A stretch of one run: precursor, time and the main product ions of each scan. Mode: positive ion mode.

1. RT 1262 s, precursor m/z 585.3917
> 133.086 4
> 163.112 4
> 164.115 3
> 219.174 82
> 220.177 100
> 221.180 38

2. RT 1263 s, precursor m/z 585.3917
> 219.076 80
> 220.059 100
> 221.068 54
> 512.395 4
> 529.231 8
> 567.441 22
> 568.425 28
> 575.858 3

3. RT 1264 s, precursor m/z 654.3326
> 369.205 7
> 450.257 3
> 542.296 6
> 585.405 3
> 598.238 100
> 599.191 4
> 636.283 7
> 637.451 71
> 638.505 9

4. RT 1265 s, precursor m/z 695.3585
> 233.941 7
> 300.106 13
> 320.246 12
> 328.679 9
> 333.273 11
> 371.388 8
> 388.204 8
> 508.332 7
> 512.515 7
> 561.221 12
> 579.931 11
> 580.561 9
> 592.466 14
> 597.267 7
> 601.481 7
> 608.758 12
> 610.372 100
> 635.238 15
> 637.367 7
> 645.791 13
> 653.760 7
> 660.505 16
> 675.972 8
> 677.717 55
> 678.535 55
> 684.065 11
> 686.302 53
> 686.940 20

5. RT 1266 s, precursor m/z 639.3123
> 337.024 3
> 338.027 3
> 393.086 5
> 394.090 8
> 395.092 7
> 526.183 16
> 527.186 35
> 582.246 22
> 583.249 100
> 639.312 15

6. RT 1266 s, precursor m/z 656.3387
> 600.377 5
> 638.253 10
> 639.304 100
> 640.053 4

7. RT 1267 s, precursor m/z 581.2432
> 147.117 19
> 189.164 4
> 219.175 6
> 227.048 3
> 239.047 18
> 295.111 6
> 337.025 80
> 338.028 9
> 393.088 86
> 394.091 14
> 413.056 4
> 469.119 42
> 470.123 9
> 525.182 100
> 526.185 27
> 581.245 74

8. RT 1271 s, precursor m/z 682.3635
> 626.652 7
> 637.419 100
> 640.271 4
> 646.189 3

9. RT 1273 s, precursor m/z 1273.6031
> 468.938 7
> 525.106 19
> 581.252 55
> 637.322 100
> 955.482 4
> 1153.595 6

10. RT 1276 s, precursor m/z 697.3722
> 525.176 16
> 581.241 100
> 637.305 80
> 659.286 11

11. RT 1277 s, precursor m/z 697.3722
> 191.094 21
> 221.090 74
> 249.083 37
> 441.993 42
> 464.247 64
> 479.515 46
> 535.630 63
> 567.682 30
> 570.510 26
> 575.453 21
> 578.576 46
> 594.795 17
> 609.638 58
> 637.463 29
> 638.544 65
> 641.220 24
> 659.105 20
> 660.333 100
> 662.415 33
> 681.084 70

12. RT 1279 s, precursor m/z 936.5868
> 252.916 7
> 262.325 10
> 413.224 12
> 419.193 28
> 659.364 10
> 660.297 47
> 693.508 23
> 695.388 31
> 718.129 25
> 751.543 61
> 808.394 44
> 815.809 54
> 833.097 42
> 876.557 21
> 880.442 25
> 881.542 19
> 889.289 19
> 894.077 39
> 904.200 100
> 922.428 26

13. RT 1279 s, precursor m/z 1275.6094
> 470.111 3
> 525.313 13
> 526.221 13
> 527.261 6
> 581.418 30
> 582.229 45
> 583.328 21
> 637.310 50
> 638.321 100
> 639.415 70
> 957.355 11
> 1234.823 3
> 1257.927 6

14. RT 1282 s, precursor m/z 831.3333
> 257.852 7
> 280.303 17
> 350.340 12
> 529.484 12
> 575.790 30
> 605.615 45
> 613.031 41
> 666.653 12
> 685.374 21
> 711.397 26
> 721.222 15
> 725.261 48
> 732.521 32
> 789.577 9
> 795.553 32
> 803.177 42
> 804.557 31
> 813.410 100
> 825.071 29

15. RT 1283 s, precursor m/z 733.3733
> 184.065 100
> 333.095 16
> 476.159 18
> 480.519 16
> 514.466 18
> 539.495 35
> 546.481 22
> 593.381 15
> 603.549 17
> 604.243 32
> 605.376 32
> 640.398 26
> 641.626 25
> 645.222 41
> 650.629 38
> 656.184 18
> 660.598 33
> 663.025 24
> 674.621 19
> 675.302 34
> 677.307 30
> 683.056 14
> 688.906 16
> 693.579 19
> 694.447 25
> 699.338 16
> 715.260 100
> 716.501 48

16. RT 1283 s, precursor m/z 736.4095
> 100.112 100
> 127.075 4
> 184.073 9
> 673.066 3

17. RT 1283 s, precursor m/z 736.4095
> 367.292 4
> 547.465 3
> 607.245 3
> 656.157 3
> 663.181 23
> 676.486 4
> 681.151 32
> 700.448 4
> 701.406 4
> 719.229 100

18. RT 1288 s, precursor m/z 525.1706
> 141.070 7
> 159.081 4
> 227.048 6
> 239.048 37
> 240.051 4
> 283.111 5
> 295.111 4
> 337.025 16
> 393.088 6
> 413.057 15
> 469.120 100
> 470.123 23

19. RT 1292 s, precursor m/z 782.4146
> 122.084 6
> 146.982 12
> 184.073 100
> 402.922 6
> 469.098 8
> 525.164 25
> 551.740 6
> 581.233 16
> 599.503 8
> 660.291 6
> 738.814 8
> 739.054 6

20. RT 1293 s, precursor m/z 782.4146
> 415.020 5
> 478.194 10
> 494.442 6
> 575.982 17
> 594.958 12
> 599.546 7
> 650.913 9
> 659.502 7
> 681.375 24
> 687.954 21
> 695.626 11
> 699.445 5
> 708.537 9
> 710.102 14
> 723.494 100
> 727.340 10
> 738.365 19
> 760.890 6
> 764.814 32
> 773.305 32

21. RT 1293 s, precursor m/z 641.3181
> 147.973 4
> 298.709 3
> 339.030 4
> 340.034 5
> 374.971 3
> 396.094 8
> 397.100 4
> 460.217 3
> 525.167 8
> 527.193 4
> 528.190 19
> 529.190 28
> 581.230 5
> 584.252 44
> 585.253 100
> 641.316 16

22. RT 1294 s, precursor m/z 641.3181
> 509.532 4
> 570.040 4
> 584.356 45
> 585.271 100

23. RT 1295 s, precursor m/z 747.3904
> 184.128 100
> 461.487 12
> 471.808 13
> 507.524 16
> 558.337 17
> 580.577 11
> 597.050 14
> 615.074 19
> 615.768 17
> 628.926 18
> 637.050 13
> 638.603 13
> 659.460 25
> 662.258 22
> 685.549 11
> 691.231 15
> 694.709 19
> 700.542 13
> 703.315 16
> 704.749 22
> 706.252 18
> 717.497 15
> 718.276 46
> 718.901 25
> 724.836 13
> 730.674 10
> 732.826 14
> 738.340 20

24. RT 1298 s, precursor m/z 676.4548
> 183.983 100
> 620.320 18
> 658.527 4

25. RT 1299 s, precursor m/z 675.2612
> 184.073 17
> 507.148 13
> 563.211 100
> 601.346 4
> 619.273 27
> 675.261 61

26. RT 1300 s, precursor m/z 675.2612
> 560.399 3
> 563.265 12
> 619.325 100
> 657.458 4

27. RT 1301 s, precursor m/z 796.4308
> 357.077 4
> 458.556 3
> 460.361 3
> 512.166 3
> 527.459 4
> 563.424 5
> 569.836 4
> 575.883 6
> 578.343 4
> 589.671 9
> 603.245 4
> 613.679 8
> 659.244 6
> 660.376 4
> 676.237 7
> 683.320 4
> 693.200 5
> 711.486 6
> 713.015 4
> 737.454 7
> 752.618 7
> 758.271 5
> 768.395 3
> 778.046 27
> 778.859 7
> 787.466 13
> 788.121 10
> 796.420 100

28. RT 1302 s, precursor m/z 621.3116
> 297.117 3
> 353.175 67
> 509.169 8
> 565.268 100

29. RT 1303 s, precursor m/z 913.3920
> 464.451 9
> 535.435 13
> 559.489 16
> 659.439 17
> 687.585 12
> 731.854 10
> 749.431 16
> 759.443 12
> 777.973 13
> 825.684 92
> 826.683 17
> 827.659 21
> 838.545 28
> 839.332 16
> 842.993 18
> 853.547 11
> 864.115 15
> 867.622 25
> 868.867 20
> 869.656 15
> 872.480 9
> 877.436 25
> 883.828 12
> 891.002 16
> 895.212 82
> 896.123 100
> 904.839 22
> 911.384 21

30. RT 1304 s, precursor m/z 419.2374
> 116.999 23
> 193.055 15
> 219.118 5
> 221.050 45
> 297.116 100
> 323.119 3
> 401.337 3

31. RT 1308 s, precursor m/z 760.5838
> 184.005 100
> 280.998 4
> 283.143 4
> 297.253 6
> 429.140 4
> 431.094 3
> 443.261 5
> 505.177 4
> 543.494 4
> 575.573 9
> 606.636 3
> 659.524 4
> 675.317 6
> 700.297 4
> 701.338 7
> 702.399 4
> 742.397 13
> 743.506 31

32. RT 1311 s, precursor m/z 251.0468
> 98.926 4
> 113.029 6
> 117.084 15
> 121.143 8
> 135.176 14
> 159.019 3
> 165.098 3
> 169.123 3
> 175.036 54
> 191.136 20
> 193.137 7
> 194.994 9
> 205.125 8
> 209.136 6
> 215.255 14
> 223.177 5
> 228.865 5
> 233.182 100
> 234.167 7
> 251.050 69

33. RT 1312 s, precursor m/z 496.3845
> 104.107 100
> 133.086 39
> 177.112 12
> 184.073 51
> 283.175 10
> 336.024 5
> 364.020 13
> 435.225 4

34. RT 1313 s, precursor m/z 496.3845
> 105.122 3
> 148.105 3
> 163.953 3
> 168.069 3
> 181.047 2
> 184.025 4
> 254.239 3
> 255.738 3
> 282.030 3
> 311.263 4
> 326.193 3
> 346.161 2
> 391.184 3
> 409.289 6
> 433.185 6
> 433.844 4
> 435.226 17
> 436.097 3
> 437.184 3
> 438.013 6
> 454.206 5
> 478.397 80
> 479.426 44
> 487.292 10
> 487.921 3
> 496.380 100

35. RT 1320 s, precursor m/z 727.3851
> 243.179 8
> 342.411 7
> 421.089 10
> 445.319 45
> 471.170 9
> 472.993 17
> 488.128 8
> 501.012 9
> 502.485 7
> 503.342 10
> 537.230 9
> 546.196 9
> 603.421 11
> 608.934 8
> 622.430 10
> 628.612 16
> 629.716 9
> 642.558 8
> 654.891 13
> 665.342 8
> 666.804 12
> 667.535 100
> 668.607 27
> 669.460 93
> 671.375 9
> 687.523 8
> 697.138 10
> 709.369 61

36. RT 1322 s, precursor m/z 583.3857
> 122.071 4
> 147.117 6
> 148.120 4
> 163.111 3
> 219.174 100
> 239.046 4
> 240.049 3
> 337.023 13
> 338.026 19
> 339.028 15
> 393.086 7
> 394.089 13
> 395.091 16
> 470.120 7
> 471.123 12
> 526.182 7
> 527.185 31

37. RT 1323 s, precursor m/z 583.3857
> 219.129 100
> 525.346 3
> 526.247 15
> 527.233 67
> 565.461 5

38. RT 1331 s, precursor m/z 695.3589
> 184.065 26
> 363.049 18
> 365.967 19
> 398.449 16
> 430.947 17
> 526.199 12
> 531.610 13
> 548.793 16
> 561.224 12
> 587.956 19
> 593.275 13
> 597.381 25
> 600.469 12
> 606.581 17
> 611.339 20
> 613.133 13
> 631.447 26
> 634.223 29
> 635.272 82
> 636.870 30
> 639.319 37
> 652.771 16
> 659.104 34
> 672.369 23
> 676.538 47
> 677.311 100
> 679.325 28
> 689.454 13

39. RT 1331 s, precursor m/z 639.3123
> 337.024 3
> 338.027 4
> 393.086 5
> 394.090 9
> 395.091 7
> 526.183 14
> 527.186 33
> 582.246 21
> 583.248 100
> 639.311 16

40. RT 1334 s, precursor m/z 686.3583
> 315.991 16
> 397.469 27
> 408.165 15
> 429.088 16
> 431.028 22
> 443.372 13
> 446.136 14
> 456.742 14
> 503.442 23
> 558.389 13
> 565.479 13
> 573.286 13
> 584.055 13
> 600.964 19
> 601.964 26
> 602.622 15
> 604.103 10
> 613.302 10
> 614.391 17
> 626.315 40
> 627.406 11
> 628.435 18
> 629.734 18
> 642.308 28
> 650.785 13
> 668.178 100
> 668.997 33
> 669.662 20

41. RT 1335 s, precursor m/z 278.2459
> 128.020 7
> 139.824 6
> 139.869 6
> 146.105 6
> 185.020 7
> 201.046 17
> 219.056 12
> 278.246 100

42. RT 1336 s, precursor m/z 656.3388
> 314.354 16
> 329.335 8
> 336.814 9
> 390.282 12
> 391.267 9
> 416.360 12
> 438.267 17
> 474.357 8
> 486.359 9
> 498.955 8
> 499.703 9
> 523.111 12
> 538.136 8
> 571.114 11
> 572.046 14
> 597.407 11
> 599.550 25
> 600.263 100
> 612.367 8
> 613.427 22
> 620.646 12
> 626.163 27
> 627.370 9
> 629.849 15
> 638.532 79
> 639.362 9
> 641.288 9
> 646.905 16

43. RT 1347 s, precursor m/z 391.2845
> 113.065 25
> 133.082 5
> 148.984 66
> 167.043 15
> 195.099 18
> 251.001 64
> 261.008 18
> 279.085 100
> 285.353 6
> 373.210 17

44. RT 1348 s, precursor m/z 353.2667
> 97.094 11
> 123.070 44
> 125.166 26
> 139.173 12
> 149.194 10
> 151.109 100
> 153.201 4
> 165.057 40
> 167.108 4
> 179.186 19
> 191.148 46
> 193.228 51
> 207.259 23
> 209.229 10
> 211.234 4
> 219.169 7
> 221.196 6
> 233.253 16
> 235.269 6
> 247.209 8
> 275.325 12
> 279.227 6
> 291.336 12
> 293.195 14
> 295.144 6
> 309.318 22
> 317.389 68
> 335.305 82

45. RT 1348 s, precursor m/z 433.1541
> 98.984 100
> 208.953 21
> 210.950 30
> 212.947 3
> 244.997 4
> 320.919 4
> 321.029 6
> 322.916 5
> 377.092 15
> 433.153 18

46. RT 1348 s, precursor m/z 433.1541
> 208.841 7
> 210.907 8
> 235.127 4
> 318.883 7
> 320.854 85
> 321.925 4
> 322.903 58
> 373.228 4
> 377.058 100
> 415.291 11

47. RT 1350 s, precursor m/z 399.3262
> 109.078 4
> 203.098 7
> 213.138 4
> 225.232 4
> 226.994 4
> 231.124 7
> 255.220 5
> 257.239 11
> 269.090 4
> 271.214 4
> 285.344 4
> 287.251 4
> 295.194 5
> 299.169 73
> 301.283 4
> 309.216 4
> 323.142 5
> 339.224 15
> 353.277 8
> 357.313 8
> 363.354 27
> 371.268 8
> 378.074 3
> 381.241 100

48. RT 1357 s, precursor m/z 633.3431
> 151.014 16
> 237.128 16
> 247.195 30
> 257.191 14
> 265.249 100
> 267.303 23
> 293.307 32
> 313.350 14
> 341.398 14
> 349.388 27
> 351.244 25
> 353.410 31
> 366.021 18
> 528.721 15
> 533.159 25
> 545.628 14
> 559.436 43
> 573.338 15
> 574.122 41
> 575.547 19
> 577.786 18
> 587.514 23
> 590.268 40
> 603.388 29
> 615.150 78
> 615.805 19
> 616.450 28
> 620.808 25

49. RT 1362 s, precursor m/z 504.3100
> 120.966 3
> 341.305 11
> 443.253 14
> 461.264 100
> 504.304 6

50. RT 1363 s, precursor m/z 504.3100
> 443.243 100
> 443.957 3
> 461.249 83
> 486.265 18

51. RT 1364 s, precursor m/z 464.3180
> 292.244 5
> 310.364 28
> 404.381 3
> 408.124 3
> 409.134 4
> 421.217 63
> 429.245 3
> 446.348 100
> 447.248 13
> 464.319 34

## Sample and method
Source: Homo sapiens
Instrument: LTQ Orbitrap Velos
Sample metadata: method: lipidomics LC-MS/MS, positive mode, C18 column, LTQ Orbitrap Velos; time: 12 h; strain: Calu-3; treatment: pandemic H1N1 influenza virus (Cal04); extract: MPLEx chloroform/methanol, organic phase (lipids); material: cultured lung cells, lipid extract
Project: Human Calu-3 cell lipidome response to H1N1
MassIVE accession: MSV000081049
